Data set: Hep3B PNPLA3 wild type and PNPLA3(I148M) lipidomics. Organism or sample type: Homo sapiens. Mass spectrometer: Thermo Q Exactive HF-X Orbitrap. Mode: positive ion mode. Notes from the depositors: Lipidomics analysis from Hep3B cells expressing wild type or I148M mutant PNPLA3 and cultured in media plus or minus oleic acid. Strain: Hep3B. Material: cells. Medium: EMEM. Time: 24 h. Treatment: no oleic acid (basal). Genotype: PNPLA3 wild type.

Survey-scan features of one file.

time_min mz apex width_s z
6.13 760.6914 5.9e5 27 1
6.18 718.6460 1.2e6 71 -
6.18 739.5736 8.4e5 28 1
6.18 790.5886 7.3e5 255 -
6.19 745.6565 6.8e6 29 1
6.19 723.6009 5.9e6 28 1
6.19 703.6283 4.3e6 32 1
6.19 665.5976 1.9e6 33 -
6.19 725.6876 1.7e6 26 1
6.19 699.6035 1.5e6 28 1
6.19 759.6721 8.1e5 24 1
6.19 684.6119 7.9e5 33 1
6.24 367.3359 1.6e6 8 1
6.32 401.3413 1.2e6 8 1
6.36 702.2140 2.7e6 6 1
6.36 729.2249 8.4e5 6 1
6.41 483.4084 5.4e5 237 -
6.42 526.4313 2.5e6 417 1
6.45 570.4575 2.5e6 431 -
6.45 759.6720 1.0e6 83 -
6.45 438.3789 8.6e5 243 -
6.45 743.6407 5.4e5 39 -
6.48 614.4838 2.4e6 247 -
6.48 747.6777 1.2e6 74 -
6.51 746.6628 3.5e6 61 -
6.51 665.5976 2.3e6 79 -
6.51 699.6034 1.7e6 79 1
6.51 571.4609 8.7e5 104 -
6.53 703.6279 5.2e6 78 1
6.53 725.6874 1.7e6 36 1
6.53 702.5364 1.5e6 265 1
6.53 739.5733 1.2e6 61 1
6.56 658.5099 2.0e6 355 -
6.57 683.6569 1.2e6 76 -
6.57 312.3259 7.0e5 8 1
6.64 615.4871 8.9e5 252 -
6.68 482.4050 1.7e6 425 -
6.73 494.3602 1.9e6 8 1
6.84 482.3240 1.1e6 37 1
6.88 538.4232 1.4e6 15 -
6.90 464.3564 5.2e5 35 -
6.96 858.5277 6.7e5 6 1
7.02 457.2712 1.6e6 29 1
7.02 463.3532 1.5e6 31 -
7.02 859.6055 1.3e6 21 1
7.02 492.3682 7.1e5 34 1
7.02 478.3891 5.9e5 36 1
7.03 419.3154 6.0e6 32 1
7.03 441.2973 5.7e6 37 1
7.03 464.3735 1.5e6 34 1
7.05 729.6502 1.2e6 35 -
7.09 683.6082 2.3e6 75 1
7.09 718.6459 1.5e6 78 -
7.09 666.6011 1.1e6 78 -
7.09 730.6532 6.6e5 35 -
7.09 352.2456 5.6e5 9 -
7.11 760.6921 8.4e5 78 1
7.22 338.3415 4.3e6 9 1
7.22 360.3234 1.8e6 7 1
7.22 675.6762 6.5e5 6 1
7.23 470.4201 1.2e6 9 1
7.23 492.4023 1.0e6 11 1
7.32 647.5120 5.5e5 13 1
7.35 784.5123 6.3e5 6 1
7.40 776.2321 2.1e6 6 1
7.43 352.2455 5.8e5 15 -
7.44 889.4985 4.0e6 5 1
7.44 729.6501 1.3e6 21 1
7.44 849.5065 1.2e6 5 1
7.44 911.4803 8.4e5 7 1
7.44 905.4664 7.7e5 5 1
7.46 719.6490 7.8e5 77 -
7.55 810.5277 3.7e6 7 1
7.55 311.2578 1.6e6 8 1
7.55 606.4492 1.0e6 15 1
7.55 793.5012 9.7e5 8 1
7.55 564.4022 7.1e5 8 1
7.55 815.4836 6.0e5 7 1
7.60 673.5280 1.7e6 14 1
7.63 650.4755 1.6e6 18 1
7.63 814.5591 9.7e5 13 -
7.69 538.3867 1.3e6 7 1
7.71 860.5436 1.4e6 7 1
7.71 580.4338 8.5e5 13 1
7.82 886.5592 2.6e6 6 1
7.82 387.2896 7.8e5 6 1
7.82 869.5327 5.5e5 6 1
7.86 836.5438 2.6e6 8 1
7.86 337.2736 1.0e6 10 1
7.86 819.5170 6.3e5 8 1
7.89 862.5589 6.1e5 6 1
8.00 366.3730 6.5e5 7 1
8.03 778.5133 5.4e5 5 1
8.12 661.5278 1.0e6 14 1
8.20 824.5427 1.4e6 7 1
8.20 325.2736 7.2e5 8 1
8.20 780.5541 5.9e5 15 1
8.21 822.5645 9.9e5 14 1
8.23 798.5642 3.1e6 22 1
8.24 886.5593 3.1e6 7 1
8.24 862.5593 1.1e6 11 1
8.24 387.2895 1.1e6 7 1
8.24 869.5328 7.3e5 5 1
8.30 824.5799 8.5e5 35 1
8.32 852.5538 2.3e6 13 1
8.36 676.4912 2.1e6 44 1
8.36 874.5429 7.3e5 6 1
8.36 597.4875 6.3e5 6 1
8.38 772.5498 6.8e5 21 -
8.38 719.5705 6.4e5 17 1
8.39 776.5760 6.7e5 24 1
8.41 687.5435 9.2e5 20 -
8.41 800.5757 8.7e5 22 -
8.41 217.1046 6.7e5 197 1
8.42 664.4910 1.1e6 16 1
8.44 747.6668 5.6e5 29 -
8.45 788.5451 5.8e5 12 1
8.48 522.3920 7.9e5 9 1
8.50 774.5040 1.8e6 14 1
8.50 850.2509 1.2e6 6 1
8.56 430.3798 1.7e6 7 1
8.56 469.3652 1.1e6 7 1
8.57 710.4754 4.3e6 6 1
8.57 717.5540 2.7e6 10 1
8.57 429.3726 1.5e6 7 -
8.57 679.5749 1.4e6 18 1
8.57 448.3907 9.8e5 8 1
8.57 271.1515 7.8e5 161 -
8.57 640.5854 6.8e5 26 -
8.59 726.5063 7.2e5 36 -
8.59 698.5119 6.3e5 17 -
8.61 747.6772 5.1e5 15 -
8.62 431.3517 5.2e5 8 1
8.64 352.2455 6.8e5 27 1
8.65 888.5750 1.2e6 7 1
8.65 659.5998 7.0e5 26 -
8.70 828.5536 3.8e6 16 1
8.70 817.4983 2.2e6 8 1
8.70 520.4334 7.0e5 10 1
8.70 777.5074 6.5e5 7 -
8.70 724.5283 6.4e5 20 1
8.70 638.6278 6.4e5 25 -
8.71 313.2734 6.8e6 7 1
8.71 795.5165 4.0e6 7 1
8.71 674.6196 9.3e5 26 -
8.73 798.5644 2.8e6 34 1
8.74 800.5197 5.0e6 18 1
8.74 595.4720 1.6e6 6 1
8.74 498.4513 1.2e6 7 1
8.74 758.4726 1.2e6 7 1
8.74 1022.6618 8.0e5 7 1
8.74 816.4941 6.7e5 12 -
8.74 1169.7159 6.0e5 6 1
8.76 597.4874 3.7e6 5 1
8.76 566.4541 3.4e6 17 1
8.76 658.5960 2.6e6 26 -
8.76 691.5099 1.0e6 40 -
8.77 874.5433 4.5e6 5 1
8.77 857.5168 1.4e6 5 1
8.77 879.4989 6.6e5 5 1
8.77 786.5057 6.6e5 7 1
8.80 657.5926 5.7e6 27 -
8.80 690.5061 2.1e6 42 -
8.80 639.5822 1.4e6 26 -
8.80 802.5253 9.7e5 20 -
8.80 701.4952 5.2e5 15 -
8.82 854.5690 5.1e6 12 1
8.82 637.6240 1.4e6 26 -
8.82 804.5209 1.1e6 8 1
8.82 285.2422 7.6e5 14 -
8.83 866.5006 5.4e5 14 -
8.85 738.5291 1.4e6 8 1
8.85 721.5010 6.7e5 11 1
8.87 860.6092 6.3e5 7 1
8.87 894.5852 6.1e5 10 1
8.88 803.5215 3.1e6 10 -
8.88 900.5591 2.9e6 8 1
8.88 722.5332 2.3e6 13 -
8.88 623.5029 2.1e6 9 1
8.88 750.5643 1.6e6 10 1
8.88 859.4822 1.2e6 11 1
8.88 865.4960 1.1e6 12 -
8.88 883.5335 8.8e5 8 1
8.88 712.5273 8.6e5 15 1
8.88 1659.0851 8.6e5 8 1
8.88 573.4878 6.8e5 6 1
8.88 782.5431 6.7e5 24 -
8.88 914.5913 6.3e5 7 1
8.88 649.5193 6.2e5 11 1
8.89 702.5064 5.5e6 19 1
8.89 878.5692 2.3e6 10 1
8.89 1496.0687 5.1e5 6 1
8.92 697.5251 3.7e6 9 1
8.94 804.4787 7.7e5 6 1
8.96 684.6115 1.1e6 85 -
9.00 290.2688 5.4e5 229 -
9.01 639.5824 1.2e6 24 1
9.01 769.4995 9.2e5 16 1
9.01 772.5484 8.9e5 17 1
9.03 764.5441 4.1e6 18 1
9.03 311.2578 3.1e6 17 1
9.05 657.5926 4.6e6 25 1
9.05 747.5171 1.7e6 15 1
9.05 674.6200 6.3e5 12 -
9.08 808.5124 1.3e6 10 1
9.08 679.5709 7.9e5 19 -
9.08 888.5597 6.6e5 7 1
9.08 611.5033 6.3e5 6 1
9.09 706.4803 1.0e6 6 1
9.09 830.5551 9.1e5 14 -
9.09 659.6003 6.5e5 21 1
9.11 815.5628 9.1e5 10 -
9.12 1153.7196 2.0e6 5 1
9.12 864.5748 1.8e6 8 1
9.12 786.5279 9.6e5 6 1
9.14 701.4924 6.4e6 13 -
9.14 678.4377 1.4e6 12 1
9.14 365.3051 6.1e5 11 1
9.15 637.6242 1.1e6 15 1
9.17 716.4631 1.8e6 13 1
9.17 814.5591 1.7e6 12 -
9.17 673.3720 1.1e6 8 -
9.17 361.2736 6.5e5 16 -
9.17 768.4767 5.9e5 14 -
9.17 836.4637 5.4e5 14 -
9.18 599.5031 5.2e5 10 1
9.20 683.7018 1.1e6 8 -
9.20 758.4712 1.0e6 5 1
9.20 595.4721 8.7e5 8 -
9.20 214.3760 6.7e5 14 -
9.20 707.0210 6.2e5 8 -
9.20 1413.9922 6.1e5 4 -
9.20 696.1606 5.8e5 9 -
9.21 750.5655 2.0e6 15 1
9.23 800.5794 1.1e6 15 -
9.23 801.5938 7.1e5 10 -
9.24 826.5350 3.0e6 16 1
9.24 659.5131 8.3e5 12 -
9.24 682.5610 5.9e5 7 -
9.24 636.4593 5.8e5 10 1
9.26 788.5184 1.7e6 11 -
9.26 387.2892 1.4e6 15 1
9.26 824.5818 1.2e6 19 1
9.26 822.5676 7.0e5 16 -
9.29 840.5741 2.8e6 13 1
9.29 634.4797 8.7e5 13 -
9.29 1010.6630 7.5e5 7 -
9.30 769.5467 6.0e5 13 -
9.32 758.4973 7.8e5 11 1
9.32 823.5474 7.2e5 10 -
9.33 1409.0411 8.0e5 16 -
9.35 748.5540 1.7e6 32 1
9.35 710.0193 1.5e6 14 -
9.35 621.4872 1.3e6 8 1
9.35 743.4811 9.4e5 19 1
9.35 732.4823 5.1e5 6 -
9.36 883.5330 5.5e6 6 1
9.36 790.5576 3.0e6 16 1
9.36 724.4917 2.4e6 7 1
9.36 905.5150 2.1e6 7 1
9.36 784.4868 1.6e6 7 1
9.36 773.5310 1.2e6 10 1
9.36 1466.0209 9.6e5 8 1
9.36 1587.0496 5.1e5 5 1
9.38 337.2734 2.0e6 24 1
9.38 812.5229 1.4e6 7 1
9.38 717.6131 5.7e5 38 -
9.39 699.0905 1.5e6 14 -
9.39 704.4285 7.1e5 20 -
9.39 720.5382 6.8e5 7 1
9.39 1408.0365 6.7e5 14 -
9.39 700.0808 6.3e5 19 -
9.41 880.5847 2.6e6 12 1
9.41 742.4778 2.3e6 20 -
9.41 874.5569 1.6e6 10 1
9.41 708.5331 9.8e5 16 -
9.41 698.5566 9.7e5 11 -
9.41 794.4937 9.2e5 18 -
9.41 748.5151 5.6e5 15 1
9.42 926.5748 4.9e6 8 1
9.42 909.5476 1.3e6 8 -
9.42 862.4785 6.7e5 21 -
9.44 662.4753 4.8e6 7 1
9.44 1458.0525 6.7e5 13 1
9.44 760.6321 6.6e5 10 -
9.44 931.5300 6.0e5 8 1
9.44 521.4569 5.3e5 9 -
9.45 649.5185 2.8e6 9 1
9.48 792.4932 9.0e5 13 1
9.48 1434.0499 8.4e5 11 1
9.48 214.3761 7.3e5 10 -
9.50 682.4812 1.1e6 5 1
9.53 701.5318 7.4e5 13 -
9.53 353.3049 6.7e5 7 -
9.54 623.5027 3.2e6 9 1
9.54 830.4976 2.8e6 8 1
9.54 549.4871 2.8e6 7 1
9.54 1617.0208 6.5e5 5 -
9.56 566.4181 2.9e6 7 1
9.56 677.5589 2.7e6 10 1
9.56 571.4716 1.5e6 5 1
9.56 910.5538 7.4e5 15 1
9.57 608.4643 2.5e6 14 1
9.57 524.5035 5.3e5 7 -
9.59 700.5273 2.2e6 16 -
9.59 734.4719 7.6e5 7 -
9.59 1484.0667 6.5e5 14 1
9.60 852.5572 3.1e6 9 1
9.60 768.4934 1.3e6 16 1
9.60 818.5076 1.1e6 11 1
9.60 801.5968 9.1e5 12 1
9.60 814.5601 9.1e5 8 -
9.60 857.5138 8.0e5 7 -
9.63 547.4714 1.0e6 10 1
9.63 924.2690 9.7e5 5 1
9.63 856.5112 7.2e5 6 -
9.63 731.6008 5.2e5 10 -
9.63 784.5662 5.1e5 19 -
9.65 576.5068 1.4e6 10 1
9.65 1510.0833 6.3e5 14 1
9.66 736.5462 6.7e5 19 -
9.69 881.5147 6.0e6 6 1
9.69 742.5379 3.4e6 39 1
9.69 812.5444 2.1e6 6 1
9.69 1249.7385 1.8e6 7 -
9.69 774.5715 1.3e6 28 1
9.69 780.6385 1.2e6 13 -
9.69 1589.0670 1.2e6 5 1
9.69 1040.6733 1.2e6 6 1
9.69 760.5816 1.1e6 236 -
9.69 897.4814 1.0e6 6 -
9.69 1718.0571 9.3e5 4 1
9.69 363.2891 8.7e5 17 -
9.69 795.5146 6.9e5 12 -
9.69 1251.7439 6.5e5 6 -
9.69 1563.0498 6.2e5 5 -
9.69 774.2181 5.8e5 19 -
9.69 388.2927 5.3e5 11 -
9.69 932.5870 5.1e5 6 -
9.71 788.5223 4.3e6 9 1
9.71 1735.0865 2.7e6 4 1
9.71 1244.7815 1.9e6 7 1
9.71 313.2733 1.3e6 18 -
9.71 736.3435 9.0e5 12 -
9.71 724.8003 9.0e5 12 -
9.71 903.4977 7.3e5 4 1
9.71 1639.0791 7.2e5 6 1
9.71 708.5537 6.4e5 18 -
9.71 785.5152 5.2e5 16 -
9.71 361.2735 5.1e5 9 -
9.72 1227.7575 3.9e6 7 1
9.72 1597.0336 2.8e6 5 1
9.72 726.5436 1.6e6 13 1
9.72 841.5791 1.4e6 12 1
9.72 730.5980 1.2e6 21 -
9.72 1468.0358 1.1e6 8 1
9.72 1593.0248 7.7e5 5 1
9.72 214.3704 7.3e5 5 -
9.72 580.4704 6.4e5 19 -
9.72 555.2929 5.1e5 4 -
9.74 597.4878 5.5e6 6 1
9.74 716.5203 3.1e6 28 1
9.74 760.4873 2.6e6 9 1
9.74 523.4722 2.6e6 7 1
9.74 816.5739 1.5e6 14 1
9.74 1250.7410 1.4e6 7 -
9.74 325.2737 1.3e6 12 1
9.74 1761.1006 1.3e6 5 1
9.74 712.5122 1.0e6 6 -
9.74 796.5131 8.4e5 12 1
9.74 1476.0054 7.6e5 5 1
9.74 369.3513 7.1e5 9 -
9.74 676.5267 6.8e5 10 -
9.75 750.5639 3.1e6 13 1
9.75 1623.0483 1.7e6 6 1
9.75 766.5954 1.0e6 18 -
9.75 690.5053 8.7e5 5 -
9.75 721.5859 8.3e5 10 1
9.75 761.5326 8.0e5 10 -
9.75 1518.0510 5.9e5 10 1
9.77 840.5741 3.7e6 11 -
9.77 387.2890 1.6e6 11 -
9.77 340.2925 1.1e6 9 -
9.77 823.5462 9.4e5 11 -
9.78 711.5405 4.7e6 14 1
9.78 826.5941 1.1e6 22 1
9.78 850.5974 5.7e5 18 -
9.80 907.5305 4.6e6 9 1
9.80 838.5576 1.6e6 8 1
9.80 1787.1176 1.2e6 7 1
9.80 923.4960 9.6e5 10 1
9.80 929.5121 7.6e5 7 -
9.80 1615.0812 6.8e5 8 1
9.80 761.5854 6.0e5 69 -
9.84 764.5204 4.8e6 7 1
9.86 697.4860 6.7e5 7 -
9.86 759.6702 5.2e5 8 -
9.87 928.5919 1.9e6 8 1
9.87 651.5345 1.2e6 9 1
9.87 1669.0530 9.0e5 4 1
